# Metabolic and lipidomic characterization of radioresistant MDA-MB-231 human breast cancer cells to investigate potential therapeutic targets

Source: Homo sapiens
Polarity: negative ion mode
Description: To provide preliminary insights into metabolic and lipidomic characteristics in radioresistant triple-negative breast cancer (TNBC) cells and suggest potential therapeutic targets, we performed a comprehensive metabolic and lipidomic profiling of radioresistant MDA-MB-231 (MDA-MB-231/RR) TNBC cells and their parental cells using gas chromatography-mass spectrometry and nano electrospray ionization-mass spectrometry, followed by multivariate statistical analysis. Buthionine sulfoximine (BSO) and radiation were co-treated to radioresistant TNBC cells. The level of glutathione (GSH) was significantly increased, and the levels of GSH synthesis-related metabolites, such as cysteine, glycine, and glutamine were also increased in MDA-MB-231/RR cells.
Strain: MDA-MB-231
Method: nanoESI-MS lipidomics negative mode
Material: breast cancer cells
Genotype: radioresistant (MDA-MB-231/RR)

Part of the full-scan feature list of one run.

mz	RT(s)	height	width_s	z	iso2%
565.3	91	1.4e4	3	-	-
785.6	91	1.0e4	6	-	-
536.1	91	7.6e3	11	-	-
747.6	91	8.1e3	6	1	-
760.2	91	7.6e3	11	-	-
594.1	91	8.7e3	14	-	-
586.9	91	1.1e4	4	-	-
582.9	91	8.0e3	22	-	-
535.1	91	1.1e4	10	-	-
785.9	91	1.2e4	10	-	-
562.0	92	9.3e3	12	-	-
534.7	92	8.7e3	1	-	-
608.1	92	7.2e3	17	-	-
885.6	92	8.5e3	5	-	-
584.1	92	1.1e4	2	-	-
610.4	92	7.8e3	32	-	-
558.9	93	8.2e3	10	-	-
536.0	93	9.0e3	11	-	-
564.5	93	1.2e4	1	-	-
760.2	93	8.2e3	2	-	-
566.1	93	9.1e3	9	-	-
787.3	93	7.1e3	6	-	-
584.9	94	1.9e4	4	-	-
587.2	94	8.7e3	1	-	-
538.2	94	6.9e3	11	-	-
785.6	94	9.1e3	1	-	-
536.5	94	8.8e3	2	-	-
560.9	95	8.8e3	13	-	-
564.1	95	1.4e4	16	-	-
587.0	95	1.0e4	3	-	-
539.1	95	8.1e3	6	-	-
608.5	95	7.9e3	20	-	-
562.1	95	9.2e3	6	-	-
536.5	95	1.2e4	4	-	-
611.3	95	7.2e3	9	-	-
788.1	96	1.0e4	3	-	-
760.3	96	8.3e3	11	1	-
788.4	96	1.2e4	7	-	-
585.6	96	1.2e4	7	-	-
583.9	96	7.8e3	2	-	-
786.9	96	7.8e3	4	-	-
565.1	96	1.6e4	4	-	-
786.1	97	1.1e4	6	-	-
584.6	97	1.6e4	4	-	-
788.7	97	8.4e3	2	-	-
885.6	97	7.9e3	4	-	-
594.2	97	8.5e3	4	-	-
594.4	97	7.7e3	3	-	-
538.9	97	7.1e3	16	-	-
563.3	97	2.0e4	3	-	-
535.0	97	1.2e4	13	-	-
564.4	98	1.2e4	1	-	-
587.1	98	9.9e3	2	-	-
787.3	98	7.5e3	5	-	-
747.6	98	7.3e3	4	-	-
885.6	98	8.6e3	4	-	-
565.1	98	1.6e4	5	1	-
610.9	98	7.5e3	19	-	-
537.1	99	1.5e4	15	-	-
564.2	99	1.4e4	10	-	-
611.1	99	7.4e3	3	-	-
563.0	99	2.2e4	4	-	-
788.0	99	8.1e3	2	-	-
561.7	99	8.7e3	6	-	-
608.8	99	7.1e3	3	-	-
562.3	100	9.4e3	3	-	-
747.6	100	7.2e3	4	-	-
585.7	100	1.4e4	9	-	-
785.8	100	1.1e4	3	-	-
586.6	100	9.6e3	4	-	-
759.8	100	7.0e3	5	-	-
787.0	100	7.5e3	2	-	-
536.1	100	7.7e3	10	-	-
584.9	101	1.8e4	8	-	-
535.2	101	1.3e4	9	-	-
582.6	101	8.8e3	14	-	-
608.9	101	8.2e3	13	-	-
610.9	101	8.1e3	9	-	-
536.0	101	7.5e3	8	-	-
787.0	101	9.0e3	5	-	-
586.9	101	1.1e4	7	-	-
565.9	101	8.5e3	13	-	-
584.1	101	1.2e4	5	-	-
563.0	101	2.2e4	9	-	-
536.7	101	1.3e4	2	-	-
788.4	101	1.2e4	13	1	-
583.2	101	8.2e3	10	-	-
610.0	101	7.2e3	10	-	-
785.7	102	1.1e4	6	-	-
787.0	102	8.8e3	9	-	-
585.7	102	1.1e4	23	-	-
562.4	102	1.1e4	2	-	-
584.4	102	1.3e4	1	-	-
582.3	102	7.0e3	7	-	-
786.4	102	1.1e4	4	-	-
759.7	102	7.0e3	9	-	-
885.7	103	7.5e3	1	-	-
760.5	103	7.0e3	2	-	-
747.5	103	8.8e3	3	-	-
561.1	103	8.9e3	6	-	-
786.7	103	7.4e3	1	-	-
584.4	104	1.5e4	2	-	-
587.5	104	8.6e3	4	-	-
885.6	104	8.4e3	5	-	-
559.0	104	8.3e3	14	-	-
564.9	105	1.5e4	6	-	-
561.5	105	8.6e3	7	-	-
610.3	105	8.2e3	8	-	-
594.3	105	7.3e3	1	-	-
586.5	106	9.2e3	4	-	-
536.2	106	8.8e3	11	-	-
807.7	106	7.3e3	7	-	-
559.2	106	7.6e3	5	-	-
537.0	106	1.5e4	2	1	-
594.1	106	8.6e3	11	-	-
539.0	106	8.3e3	7	-	-
534.7	107	9.2e3	1	-	-
747.6	107	6.9e3	3	-	-
586.1	107	9.9e3	2	-	-
583.5	107	8.3e3	10	-	-
565.1	107	1.5e4	4	-	-
566.1	107	9.0e3	15	-	-
561.9	107	8.9e3	12	-	-
885.6	107	9.2e3	7	-	-
587.0	107	1.1e4	7	-	-
584.1	107	9.9e3	4	-	-
537.0	107	1.5e4	2	-	-
586.9	108	1.0e4	7	-	-
584.6	108	1.7e4	9	-	-
610.9	108	7.9e3	13	-	-
535.0	108	1.2e4	8	-	-
594.2	108	7.7e3	5	-	-
562.3	108	1.2e4	9	-	-
786.1	108	1.2e4	6	-	-
561.1	108	8.4e3	3	-	-
561.5	108	7.0e3	6	-	-
760.0	108	7.1e3	10	-	-
585.1	109	1.7e4	7	-	-
565.0	109	1.5e4	5	-	-
536.3	109	7.1e3	3	-	-
564.5	109	1.2e4	5	-	-
611.2	109	6.9e3	3	-	-
537.0	109	1.5e4	5	-	-
747.7	109	7.5e3	1	-	-
788.5	109	1.1e4	1	-	-
564.0	110	1.4e4	7	-	-
535.1	110	1.1e4	7	-	-
537.2	110	1.4e4	1	-	-
566.3	110	8.9e3	1	-	-
564.3	110	1.3e4	2	-	-
562.4	110	1.1e4	1	-	-
608.9	110	8.3e3	12	-	-
788.3	110	1.1e4	5	-	-
583.2	110	8.0e3	4	-	-
558.9	110	8.3e3	6	-	-
609.0	110	7.5e3	11	-	-
536.5	111	8.5e3	1	-	-
536.1	111	7.2e3	5	-	-
785.5	111	9.7e3	1	-	-
584.9	111	1.8e4	11	-	-
610.9	112	7.2e3	11	-	-
539.1	112	8.0e3	7	-	-
747.5	112	7.4e3	3	-	-
585.2	112	1.5e4	3	-	-
562.0	112	9.7e3	5	-	-
594.1	112	8.3e3	4	-	-
760.4	112	8.4e3	10	-	-
559.1	113	7.8e3	2	-	-
787.8	113	7.4e3	5	-	-
565.0	113	1.5e4	7	-	-
785.8	113	1.2e4	12	-	-
539.0	113	7.4e3	4	-	-
788.5	113	1.2e4	6	1	-
885.7	113	7.3e3	1	-	-
564.7	113	1.3e4	1	-	-
785.5	113	7.7e3	1	-	-
536.2	114	9.5e3	7	-	-
760.3	114	7.7e3	7	-	-
566.4	114	7.2e3	2	-	-
537.0	114	1.5e4	4	-	-
584.6	114	1.4e4	1	-	-
565.9	114	8.6e3	2	-	-
787.2	114	9.2e3	12	-	-
885.7	114	7.5e3	1	-	-
611.2	114	7.2e3	1	-	-
586.3	115	7.6e3	4	-	-
788.0	116	9.4e3	5	-	-
559.1	116	8.7e3	3	-	-
607.1	116	7.2e3	6	-	-
535.0	116	1.1e4	5	-	-
594.4	116	6.9e3	1	-	-
587.3	116	8.1e3	2	-	-
559.3	116	7.0e3	1	-	-
584.2	117	1.2e4	1	-	-
564.4	117	1.2e4	1	-	-
586.8	117	1.1e4	3	-	-
585.2	118	1.6e4	1	-	-
788.7	118	1.1e4	1	-	-
535.3	118	9.3e3	2	-	-
747.6	118	7.5e3	6	-	-
